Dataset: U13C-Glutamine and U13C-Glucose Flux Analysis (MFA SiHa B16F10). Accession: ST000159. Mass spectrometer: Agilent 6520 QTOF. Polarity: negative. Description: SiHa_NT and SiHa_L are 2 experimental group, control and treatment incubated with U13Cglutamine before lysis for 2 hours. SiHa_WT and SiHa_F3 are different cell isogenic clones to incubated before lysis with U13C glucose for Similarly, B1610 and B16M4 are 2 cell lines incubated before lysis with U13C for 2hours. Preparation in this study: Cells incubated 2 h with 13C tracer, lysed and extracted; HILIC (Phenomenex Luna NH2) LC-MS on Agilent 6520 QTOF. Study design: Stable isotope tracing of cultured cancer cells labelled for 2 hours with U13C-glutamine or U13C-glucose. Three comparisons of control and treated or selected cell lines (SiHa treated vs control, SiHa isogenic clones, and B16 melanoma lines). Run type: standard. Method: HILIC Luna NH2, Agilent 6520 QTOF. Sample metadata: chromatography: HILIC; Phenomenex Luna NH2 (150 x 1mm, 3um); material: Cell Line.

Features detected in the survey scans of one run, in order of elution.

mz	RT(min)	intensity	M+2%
604.070	27.66	1.2e3	-
361.123	27.66	1.2e3	-
247.050	27.66	1.1e3	-
437.976	27.66	1.1e3	-
361.188	27.68	2.5e3	-
647.077	27.69	1.9e3	-
295.160	27.69	1.5e3	-
495.299	27.69	9.9e2	-
419.084	27.71	1.2e3	-
261.131	27.73	2.0e3	-
277.123	27.73	1.3e3	-
569.099	27.74	1.9e3	-
311.117	27.74	1.8e3	-
577.817	27.74	1.4e3	-
116.961	27.74	1.3e3	-
587.108	27.74	1.2e3	-
462.280	27.74	1.1e3	-
437.970	27.74	1.1e3	-
446.259	27.74	9.7e2	-
539.145	27.76	1.4e3	-
435.976	27.76	1.2e3	-
216.016	27.76	1.1e3	-
648.075	27.76	1.0e3	-
519.324	27.78	1.6e3	-
433.281	27.78	1.3e3	-
551.322	27.78	9.7e2	-
451.166	27.79	2.5e3	-
603.069	27.79	2.1e3	-
461.287	27.79	1.7e3	-
452.163	27.79	1.1e3	-
419.088	27.79	9.7e2	-
983.002	27.81	1.3e3	-
563.202	27.81	1.2e3	-
474.288	27.81	1.2e3	-
356.003	27.81	1.1e3	-
468.167	27.83	1.4e3	-
220.068	27.83	1.0e3	-
270.942	27.84	1.6e3	-
468.175	27.84	1.5e3	-
449.284	27.84	1.4e3	-
348.919	27.84	1.2e3	-
256.963	27.86	1.3e3	-
564.336	27.86	1.0e3	-
707.038	27.86	1.0e3	-
265.007	27.88	2.1e3	-
447.277	27.88	1.5e3	-
267.149	27.88	1.3e3	-
476.296	27.88	1.3e3	-
638.784	27.88	1.3e3	-
656.792	27.88	1.1e3	-
277.126	27.89	1.8e3	-
261.128	27.89	1.7e3	-
473.288	27.89	1.6e3	-
439.118	27.91	1.5e3	-
442.873	27.91	1.4e3	-
438.965	27.93	1.3e3	-
293.177	27.93	1.2e3	-
297.033	27.93	1.1e3	-
291.104	27.94	1.8e3	-
175.165	27.94	1.2e3	-
491.303	27.94	1.1e3	-
380.907	27.96	2.1e3	-
205.164	27.96	1.0e3	-
267.153	27.96	1.0e3	-
356.002	27.98	1.7e3	-
305.209	27.98	1.3e3	-
462.277	27.98	1.1e3	-
397.335	27.98	9.9e2	-
437.972	27.99	1.5e3	-
490.801	27.99	1.5e3	-
433.140	27.99	1.3e3	-
320.162	27.99	1.1e3	-
159.894	27.99	9.9e2	-
380.972	28.01	1.4e3	-
260.920	28.01	1.1e3	-
227.203	28.01	1.0e3	-
350.911	28.01	1.0e3	-
235.112	28.03	1.2e3	-
415.876	28.04	2.5e3	-
418.242	28.04	1.3e3	-
304.172	28.06	1.4e3	-
273.885	28.06	1.3e3	-
325.029	28.06	1.1e3	-
512.950	28.06	1.1e3	-
120.034	28.06	1.0e3	-
290.060	28.06	1.0e3	-
276.880	28.06	1.0e3	-
216.015	28.06	1.0e3	-
265.004	28.08	2.1e3	-
192.912	28.08	1.7e3	-
273.012	28.08	1.2e3	-
494.287	28.08	1.1e3	-
249.031	28.08	1.0e3	-
205.161	28.09	1.7e3	-
461.294	28.09	1.5e3	-
360.936	28.09	1.4e3	-
463.274	28.09	1.3e3	-
499.847	28.09	1.3e3	-
519.329	28.09	1.0e3	-
520.849	28.11	1.3e3	-
490.804	28.11	1.3e3	-
476.289	28.11	1.1e3	-
417.264	28.11	1.0e3	-
539.145	28.13	1.8e3	-
469.212	28.13	1.4e3	-
367.247	28.13	1.3e3	-
433.275	28.13	1.2e3	-
501.842	28.13	1.1e3	-
441.874	28.14	1.7e3	-
249.038	28.14	1.2e3	-
404.984	28.14	1.1e3	-
580.816	28.14	1.1e3	-
170.005	28.14	9.6e2	-
265.007	28.16	2.1e3	-
515.152	28.16	1.5e3	-
435.973	28.16	1.3e3	-
449.283	28.16	1.0e3	-
519.314	28.18	1.0e3	-
353.143	28.19	1.1e3	-
340.985	28.19	1.1e3	-
171.138	28.19	1.1e3	-
420.235	28.19	9.5e2	-
199.170	28.21	1.2e3	-
350.107	28.21	1.0e3	-
411.241	28.21	9.8e2	-
433.979	28.21	9.5e2	-
475.298	28.23	1.9e3	-
270.942	28.23	1.6e3	-
317.895	28.23	1.1e3	-
491.296	28.23	9.9e2	-
368.994	28.23	9.7e2	-
577.822	28.24	1.4e3	-
235.113	28.24	1.2e3	-
656.794	28.24	1.2e3	-
447.261	28.24	1.2e3	-
483.304	28.24	1.1e3	-
265.005	28.26	2.4e3	-
439.879	28.26	2.4e3	-
425.365	28.26	1.9e3	-
325.033	28.26	1.1e3	-
463.271	28.26	1.0e3	-
286.107	28.28	9.7e2	-
500.841	28.29	2.3e3	-
263.105	28.29	2.0e3	-
202.056	28.29	1.4e3	-
356.004	28.29	1.3e3	-
120.037	28.29	1.1e3	-
413.869	28.31	1.9e3	-
356.000	28.31	1.7e3	-
541.164	28.31	1.1e3	-
234.082	28.31	9.8e2	-
613.348	28.31	9.6e2	-
434.257	28.31	9.5e2	-
225.045	28.31	9.5e2	-
233.048	28.33	1.4e3	-
260.922	28.33	1.3e3	-
430.251	28.33	1.1e3	-
210.932	28.34	1.7e3	-
304.170	28.34	1.3e3	-
275.885	28.34	1.0e3	-
673.363	28.34	9.9e2	-
439.380	28.36	1.6e3	-
260.919	28.36	1.3e3	-
583.328	28.38	2.0e3	-
277.122	28.38	1.6e3	-
494.949	28.39	1.9e3	-
477.845	28.39	1.5e3	-
325.025	28.39	1.1e3	-
474.287	28.39	9.6e2	-
469.264	28.41	1.4e3	-
297.030	28.41	1.2e3	-
433.975	28.41	1.0e3	-
460.973	28.41	1.0e3	-
469.213	28.43	2.0e3	-
320.164	28.43	1.2e3	-
547.187	28.43	1.1e3	-
275.882	28.43	1.1e3	-
286.103	28.43	1.1e3	-
519.326	28.43	9.6e2	-
261.129	28.44	1.9e3	-
209.070	28.44	1.6e3	-
411.247	28.44	1.4e3	-
461.289	28.44	1.4e3	-
259.921	28.46	1.8e3	-
202.054	28.46	1.2e3	-
380.970	28.46	1.2e3	-
418.240	28.46	9.7e2	-
377.190	28.48	1.4e3	-
579.817	28.48	1.4e3	-
291.103	28.49	1.8e3	-
416.872	28.49	1.7e3	-
520.849	28.49	1.3e3	-
155.061	28.49	1.2e3	-
288.912	28.49	1.1e3	-
353.141	28.49	9.8e2	-
249.033	28.51	1.4e3	-
463.272	28.51	1.2e3	-
719.186	28.51	1.1e3	-
358.994	28.53	1.2e3	-
547.198	28.53	1.0e3	-
469.226	28.54	2.2e3	-
512.949	28.54	1.2e3	-
465.153	28.56	1.8e3	-
295.156	28.56	1.4e3	-
460.968	28.56	1.0e3	-
438.963	28.56	1.0e3	-
311.902	28.58	1.9e3	-
330.993	28.59	2.4e3	-
573.188	28.59	1.8e3	-
235.182	28.59	1.4e3	-
116.962	28.61	1.3e3	-
276.105	28.61	1.2e3	-
331.432	28.61	9.8e2	-
297.153	28.61	9.7e2	-
357.999	28.63	1.7e3	-
368.246	28.63	1.3e3	-
377.191	28.63	1.3e3	-
375.005	28.63	1.1e3	-
438.908	28.63	1.0e3	-
379.912	28.63	1.0e3	-
320.161	28.63	9.5e2	-
377.272	28.64	1.6e3	-
627.360	28.64	1.5e3	-
541.323	28.64	1.4e3	-
613.343	28.64	1.1e3	-
476.291	28.64	9.9e2	-
263.105	28.66	1.8e3	-
494.946	28.66	1.8e3	-
553.197	28.66	1.7e3	-
260.921	28.66	1.3e3	-
313.254	28.68	1.6e3	-
719.197	28.68	1.1e3	-
277.122	28.69	1.4e3	-
411.248	28.69	1.2e3	-
319.146	28.69	1.1e3	-
293.176	28.69	1.0e3	-
446.251	28.69	1.0e3	-
467.281	28.69	9.7e2	-
358.994	28.71	1.2e3	-
350.914	28.71	1.1e3	-
334.146	28.73	1.9e3	-
369.241	28.73	1.5e3	-
233.044	28.73	1.2e3	-
433.977	28.73	1.2e3	-
460.975	28.73	9.5e2	-
602.237	28.74	1.8e3	-
132.998	28.74	1.2e3	-
380.970	28.74	1.2e3	-
286.103	28.74	1.1e3	-
438.952	28.74	1.0e3	-
763.173	28.76	1.5e3	-
661.201	28.76	1.2e3	-
280.985	28.76	1.1e3	-
473.290	28.78	1.4e3	-
461.285	28.78	1.2e3	-
349.081	28.78	1.1e3	-
460.269	28.78	9.9e2	-
475.294	28.79	1.2e3	-
379.909	28.79	9.6e2	-
247.046	28.81	2.5e3	-
453.395	28.81	2.0e3	-
416.874	28.81	1.5e3	-
638.213	28.81	1.2e3	-
660.203	28.83	1.9e3	-
262.076	28.83	1.2e3	-
764.175	28.83	9.7e2	-
519.332	28.83	9.6e2	-
270.941	28.84	1.6e3	-
501.839	28.84	1.0e3	-
313.994	28.84	9.6e2	-
318.150	28.86	2.2e3	-
577.820	28.86	1.4e3	-
407.261	28.86	1.3e3	-
249.037	28.86	1.3e3	-
199.172	28.86	1.2e3	-
460.968	28.88	1.0e3	-
202.056	28.89	1.4e3	-
381.375	28.93	2.4e3	-
345.014	28.93	2.1e3	-
291.100	28.93	1.9e3	-
377.187	28.93	1.7e3	-
273.008	28.93	1.2e3	-
325.030	28.94	1.5e3	-
235.181	28.94	1.3e3	-
209.070	28.96	1.5e3	-
461.290	28.96	1.1e3	-
235.184	28.96	1.1e3	-
407.265	28.98	1.5e3	-
286.915	28.99	2.5e3	-
356.000	28.99	1.9e3	-
467.412	28.99	1.4e3	-
337.064	28.99	1.1e3	-
719.212	29.01	1.3e3	-
380.971	29.01	1.3e3	-
641.376	29.01	1.1e3	-
247.043	29.04	2.5e3	-
263.103	29.06	1.6e3	-
259.923	29.06	1.5e3	-
475.296	29.08	1.4e3	-
277.126	29.08	1.1e3	-
442.869	29.08	1.1e3	-
297.152	29.08	1.0e3	-
233.049	29.09	1.4e3	-
375.005	29.09	1.2e3	-
293.171	29.11	9.8e2	-
494.950	29.13	1.8e3	-
499.850	29.13	1.1e3	-
719.220	29.13	1.0e3	-
357.997	29.14	2.0e3	-
435.974	29.14	1.5e3	-
249.035	29.14	1.4e3	-
350.861	29.14	1.3e3	-
319.888	29.14	1.1e3	-
447.264	29.14	1.0e3	-
353.143	29.14	1.0e3	-
212.078	29.14	9.9e2	-
641.367	29.14	9.6e2	-
416.871	29.16	1.2e3	-
196.998	29.18	1.8e3	-
361.189	29.18	1.7e3	-
517.854	29.18	1.7e3	-
261.128	29.18	1.7e3	-
280.984	29.19	1.1e3	-
361.193	29.21	1.4e3	-
273.884	29.21	1.2e3	-
209.069	29.23	1.6e3	-
286.100	29.23	1.1e3	-
340.982	29.23	9.6e2	-
210.932	29.24	1.9e3	-
460.970	29.24	1.0e3	-
255.234	29.26	2.4e3	-
360.936	29.26	1.1e3	-
267.148	29.28	1.5e3	-
280.986	29.28	1.1e3	-
416.875	29.28	1.0e3	-
220.066	29.29	1.1e3	-
235.180	29.29	1.1e3	-
475.292	29.29	9.9e2	-
261.060	29.31	1.1e3	-
225.077	29.31	9.7e2	-
533.811	29.33	1.1e3	-
212.081	29.33	1.1e3	-
430.975	29.33	9.7e2	-
120.036	29.34	1.0e3	-
199.171	29.34	9.9e2	-
494.947	29.36	2.0e3	-
444.966	29.36	1.7e3	-
538.948	29.36	1.5e3	-
673.253	29.36	1.2e3	-
380.974	29.38	1.5e3	-
263.108	29.39	1.6e3	-
293.179	29.39	1.2e3	-
213.187	29.41	1.2e3	-
286.102	29.41	1.1e3	-
276.880	29.41	1.0e3	-
317.891	29.41	1.0e3	-
439.115	29.43	1.4e3	-
367.244	29.43	1.3e3	-
390.967	29.44	1.3e3	-
655.389	29.44	1.3e3	-
399.865	29.44	1.1e3	-
442.872	29.44	1.1e3	-
257.925	29.46	1.9e3	-
460.969	29.48	1.1e3	-
379.908	29.48	1.1e3	-
304.167	29.48	9.8e2	-
481.426	29.49	2.0e3	-
416.877	29.49	1.0e3	-
225.076	29.51	1.1e3	-
295.159	29.53	1.8e3	-
209.069	29.53	1.7e3	-
982.999	29.53	1.6e3	-
291.098	29.53	1.5e3	-
157.124	29.53	1.4e3	-
259.923	29.53	1.2e3	-
330.292	29.54	2.5e3	-
257.929	29.56	1.6e3	-
465.148	29.56	1.5e3	-
304.171	29.56	9.5e2	-
395.389	29.58	1.9e3	-
233.048	29.59	1.4e3	-
353.137	29.61	1.2e3	-
407.260	29.61	1.2e3	-
653.498	29.61	1.1e3	-
512.945	29.61	1.1e3	-
357.995	29.63	1.9e3	-
263.103	29.63	1.7e3	-
277.122	29.63	1.4e3	-
458.831	29.63	1.1e3	-
196.995	29.64	1.9e3	-
393.291	29.64	1.2e3	-
273.010	29.64	9.6e2	-
249.040	29.66	1.6e3	-
457.832	29.68	1.7e3	-
413.867	29.68	1.2e3	-
377.188	29.68	1.2e3	-
267.147	29.71	1.4e3	-
367.359	29.71	1.0e3	-
416.873	29.71	9.8e2	-
353.144	29.73	1.2e3	-
